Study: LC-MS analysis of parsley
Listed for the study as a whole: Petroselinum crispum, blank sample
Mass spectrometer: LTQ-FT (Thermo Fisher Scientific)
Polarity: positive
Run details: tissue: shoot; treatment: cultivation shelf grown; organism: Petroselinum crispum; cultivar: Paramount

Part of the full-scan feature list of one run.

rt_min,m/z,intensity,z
9.72,640.8808,4.2e4,-
9.72,268.0137,4.0e4,-
9.75,425.9522,9.9e4,1
9.75,368.5905,5.4e4,-
9.75,460.7328,5.2e4,-
9.75,539.9321,4.6e4,-
9.75,327.9849,4.4e4,-
9.78,656.8581,4.2e4,-
9.81,192.0616,1.3e5,-
9.81,553.9125,6.3e4,-
9.81,213.0174,4.2e4,-
9.81,169.0455,4.0e4,-
9.83,394.9287,9.3e4,-
9.83,559.4504,8.4e4,-
9.83,638.8835,7.8e4,-
9.83,537.9349,7.3e4,-
9.83,327.6897,5.8e4,-
9.83,282.9904,4.7e4,-
9.86,368.5950,1.2e5,-
9.86,460.7428,1.1e5,-
9.86,425.3010,1.1e5,-
9.86,671.9635,9.9e4,-
9.86,840.1436,7.0e4,-
9.86,480.1711,6.5e4,-
9.86,559.8857,6.0e4,-
9.86,517.5933,5.8e4,-
9.86,218.9836,5.2e4,-
9.86,449.3798,5.1e4,-
9.86,422.3001,4.3e4,-
9.86,309.9741,3.7e4,-
9.89,394.9218,1.3e5,-
9.89,192.0617,1.3e5,-
9.89,439.9320,1.1e5,-
9.89,845.0780,9.0e4,-
9.89,482.1017,8.9e4,-
9.89,520.7154,8.2e4,-
9.89,243.9971,8.1e4,-
9.89,519.9627,6.7e4,-
9.89,520.3389,6.7e4,-
9.89,234.9610,5.2e4,-
